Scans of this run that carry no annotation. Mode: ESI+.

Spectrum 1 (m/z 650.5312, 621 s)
m/z|Abundance
140.1219|0.063
155.1439|0.092
156.1748|0.077
228.2352|0.086
239.2375|0.120
256.2596|0.180
257.2659|0.065
266.2846|0.898
294.1513|0.088
504.5139|1.000
505.5154|0.071
536.5385|0.450
537.5451|0.123
540.4894|0.211

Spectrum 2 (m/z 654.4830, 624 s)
m/z|Abundance
95.0888|0.034
109.1038|0.048
111.1191|0.034
156.1773|0.034
249.2579|0.031
256.2632|0.089
266.2830|1.000
267.2848|0.133
434.4488|0.030
504.5119|0.424
505.5168|0.155
537.5511|0.030
540.4901|0.062
541.5023|0.056

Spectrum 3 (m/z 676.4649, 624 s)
m/z|Abundance
131.9940|0.033
158.9652|0.042
197.0855|0.034
384.2989|0.031
495.2584|0.040
526.4929|1.000
527.4924|0.354
528.4975|0.081
551.3306|0.037
558.5112|0.033
559.5264|0.102
562.4772|0.068
607.3880|0.033
673.5707|0.057

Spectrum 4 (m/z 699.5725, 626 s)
m/z|Abundance
142.1556|0.080
178.1301|0.037
181.0862|0.042
211.1638|0.040
226.9497|0.037
230.0694|0.038
324.1651|0.045
434.0654|0.038
504.5121|0.041
559.5143|0.096
560.5181|0.161
571.5142|0.072
572.5139|0.058
699.5757|1.000

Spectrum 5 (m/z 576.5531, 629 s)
m/z|Abundance
109.1038|0.093
114.0964|0.070
121.1042|0.141
142.1236|0.090
181.1537|0.060
191.1758|0.060
247.2427|0.247
248.2486|0.059
265.2534|0.376
277.2631|0.053
282.2797|1.000
283.2791|0.168
294.2773|0.341
573.5162|0.060

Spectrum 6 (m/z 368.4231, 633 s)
m/z|Abundance
121.0696|0.061
142.9387|0.070
162.0155|0.051
184.8864|0.106
189.0110|0.060
191.0709|0.058
204.0017|0.052
217.1260|0.053
237.1021|0.080
238.1069|0.066
253.1467|0.068
298.0999|0.050
324.2361|0.055
368.4239|1.000

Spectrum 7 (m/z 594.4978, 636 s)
m/z|Abundance
137.0990|0.084
173.1379|0.070
176.0665|0.128
304.2419|0.104
309.3300|0.099
310.3124|0.103
327.1705|0.072
390.8009|0.079
405.1786|0.069
544.5020|0.105
558.5204|1.000
559.5206|0.532
560.5415|0.137
591.5099|0.108

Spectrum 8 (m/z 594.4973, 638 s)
m/z|Abundance
134.0662|0.050
141.0543|0.040
179.0657|0.037
180.1456|0.035
199.0966|0.037
235.1243|0.042
265.2457|0.042
274.9355|0.036
310.3185|0.038
544.4955|0.073
558.5203|1.000
559.5229|0.390
560.5215|0.060
592.5073|0.048

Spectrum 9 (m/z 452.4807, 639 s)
m/z|Abundance
176.0614|0.041
193.0910|0.045
198.2235|0.039
226.0063|0.037
229.2306|0.042
251.0840|0.065
253.1398|0.037
256.2626|0.208
301.1873|0.040
320.1986|0.046
349.2346|0.040
367.1756|0.045
391.2202|0.037
452.4781|1.000

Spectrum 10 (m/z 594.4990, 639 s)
m/z|Abundance
132.9867|0.103
140.9061|0.051
251.1214|0.068
263.1227|0.063
277.1396|0.054
308.1582|0.060
310.3062|0.087
423.2324|0.055
427.1682|0.053
544.5068|0.112
558.4499|0.073
558.5219|1.000
559.5255|0.421
560.5369|0.059

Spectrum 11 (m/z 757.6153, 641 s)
m/z|Abundance
111.1163|0.058
123.0432|0.053
193.0839|0.071
195.0030|0.065
226.9528|0.076
250.1432|0.068
262.0073|0.052
273.8982|0.055
293.1613|0.052
353.1499|0.056
399.1658|0.057
547.2188|0.054
755.6730|0.084
757.6113|1.000

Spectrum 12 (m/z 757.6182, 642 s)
m/z|Abundance
132.9843|0.075
163.0738|0.039
176.0414|0.044
193.0783|0.041
195.0017|0.092
209.0787|0.050
259.0792|0.040
277.1806|0.051
303.9969|0.047
313.0123|0.042
394.0148|0.052
433.0788|0.043
559.5220|0.047
757.6163|1.000

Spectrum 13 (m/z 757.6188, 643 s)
m/z|Abundance
123.0392|0.040
175.0370|0.043
194.9992|0.072
216.9251|0.055
246.1455|0.040
266.2775|0.039
277.1494|0.039
283.0386|0.044
317.0853|0.045
377.1541|0.062
472.2756|0.041
755.4332|0.048
755.6589|0.048
757.6191|1.000

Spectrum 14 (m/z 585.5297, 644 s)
m/z|Abundance
103.0109|0.038
123.0432|0.060
149.0388|0.036
165.0654|0.053
210.9982|0.041
256.2679|0.045
269.3024|0.045
282.1490|0.039
282.2798|0.049
321.1656|0.040
333.1202|0.038
505.5032|0.038
583.4971|0.047
585.5287|1.000

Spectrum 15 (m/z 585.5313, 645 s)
m/z|Abundance
176.0566|0.051
179.1053|0.031
181.0851|0.037
195.0953|0.030
267.2886|0.041
279.1174|0.035
282.2498|0.036
282.2809|0.093
304.2557|0.036
316.0319|0.030
353.0927|0.031
414.2561|0.040
583.5326|0.040
585.5311|1.000

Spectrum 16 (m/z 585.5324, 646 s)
m/z|Abundance
186.0182|0.048
245.1119|0.056
251.0239|0.039
277.2150|0.041
280.9988|0.053
282.2769|0.061
283.2831|0.057
323.1336|0.047
325.1369|0.040
362.2116|0.044
506.5077|0.060
583.2468|0.054
583.5143|0.068
585.5351|1.000

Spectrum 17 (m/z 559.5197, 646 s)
m/z|Abundance
159.0392|0.033
178.0971|0.033
218.0450|0.033
235.1671|0.033
237.1104|0.043
245.0587|0.031
251.0890|0.039
270.2760|0.043
285.2439|0.032
291.9691|0.032
369.1529|0.033
377.1501|0.033
528.5131|0.039
559.5203|1.000

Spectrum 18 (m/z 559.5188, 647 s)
m/z|Abundance
106.9680|0.042
123.0406|0.076
133.0545|0.046
149.0952|0.043
186.8922|0.050
195.0620|0.041
209.0816|0.042
221.1056|0.051
226.9439|0.038
245.9940|0.038
260.0533|0.042
285.8214|0.041
295.0872|0.041
559.5174|1.000

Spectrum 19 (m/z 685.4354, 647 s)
m/z|Abundance
108.0100|0.068
108.0912|0.083
132.9807|0.067
184.9829|0.064
197.0852|0.075
198.9564|0.092
211.0909|0.076
245.0963|0.066
309.2663|0.078
323.0867|0.073
401.3502|0.186
538.2675|0.066
683.6072|0.300
685.4353|1.000

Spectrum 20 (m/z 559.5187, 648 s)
m/z|Abundance
132.0890|0.033
176.0636|0.035
185.8870|0.033
191.1010|0.037
204.9838|0.032
215.1177|0.034
223.0982|0.031
225.1039|0.038
242.0994|0.043
294.0653|0.042
317.1511|0.038
319.2072|0.032
353.1206|0.033
559.5194|1.000

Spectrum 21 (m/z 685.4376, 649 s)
m/z|Abundance
132.9841|0.105
162.9032|0.063
216.1007|0.071
217.0289|0.077
226.9535|0.066
230.0241|0.064
261.0724|0.074
297.2859|0.064
420.3521|0.083
441.1904|0.077
503.0513|0.068
620.1246|0.068
683.6121|0.336
685.4327|1.000

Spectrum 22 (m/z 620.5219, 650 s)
m/z|Abundance
165.1659|0.167
239.2428|0.167
266.2872|0.197
268.3009|0.506
323.1504|0.166
331.9564|0.258
395.9789|0.200
413.9774|0.246
415.9655|0.153
475.9930|0.238
477.9843|0.525
506.5254|1.000
507.5353|0.397
540.0051|0.611

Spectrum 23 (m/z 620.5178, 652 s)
m/z|Abundance
125.9928|0.242
204.9662|0.194
206.9733|0.196
239.2403|0.207
268.2938|0.698
289.9456|0.216
393.9658|0.249
455.9872|0.304
475.9909|0.568
477.9794|0.313
506.5338|0.407
540.0144|1.000
541.0018|0.262
558.0324|0.286

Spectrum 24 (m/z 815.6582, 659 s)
m/z|Abundance
162.0474|0.049
171.0040|0.053
179.0718|0.067
239.1237|0.066
251.1031|0.067
267.1111|0.056
305.0612|0.060
305.1632|0.065
340.9648|0.060
409.2137|0.049
760.6221|0.059
813.5773|0.054
813.6259|0.054
815.6568|1.000

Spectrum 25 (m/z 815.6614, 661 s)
m/z|Abundance
123.0434|0.045
165.0928|0.040
191.0246|0.052
197.0792|0.048
267.0208|0.048
282.3337|0.039
297.9954|0.046
306.1344|0.040
374.2165|0.034
501.3845|0.039
518.2661|0.040
815.6654|1.000

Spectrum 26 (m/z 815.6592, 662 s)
m/z|Abundance
123.0393|0.041
160.0427|0.056
176.0651|0.040
195.0980|0.040
213.0104|0.044
226.9491|0.048
230.9805|0.040
235.1248|0.037
298.3156|0.040
308.0074|0.037
339.1762|0.039
515.3831|0.042
798.0433|0.042
815.6566|1.000

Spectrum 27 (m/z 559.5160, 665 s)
m/z|Abundance
119.0105|0.062
132.9895|0.071
158.9729|0.109
169.0848|0.059
197.0731|0.091
213.0762|0.069
283.2553|0.069
308.2872|0.068
323.1657|0.065
324.1424|0.063
389.2240|0.078
425.1692|0.060
458.1708|0.061
559.5172|1.000

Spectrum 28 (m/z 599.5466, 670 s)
m/z|Abundance
117.0270|0.053
158.8937|0.064
158.9699|0.052
205.0393|0.059
213.0097|0.056
226.9502|0.155
237.1068|0.059
284.2876|0.071
306.8893|0.058
335.0691|0.054
340.3423|0.071
523.2750|0.054
596.5988|0.069
599.5477|1.000

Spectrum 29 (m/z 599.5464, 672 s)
m/z|Abundance
99.0484|0.078
132.9702|0.053
158.9616|0.048
175.0279|0.065
184.0339|0.050
184.9805|0.054
195.0325|0.047
218.0809|0.049
223.0892|0.098
256.2655|0.048
351.1469|0.045
597.2780|0.047
597.5328|0.047
599.5446|1.000

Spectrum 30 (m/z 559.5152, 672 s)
m/z|Abundance
98.0774|0.068
134.0262|0.067
182.9981|0.068
198.0554|0.076
217.0031|0.088
217.0408|0.125
231.0550|0.088
233.0318|0.080
255.1155|0.095
287.1501|0.071
335.2215|0.068
467.0279|0.068
491.0424|0.068
559.5103|1.000

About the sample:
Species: Bacillus subtilis
MS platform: maXis
Material: fengycin
Strain: EA-CB0015
Run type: standard
Project: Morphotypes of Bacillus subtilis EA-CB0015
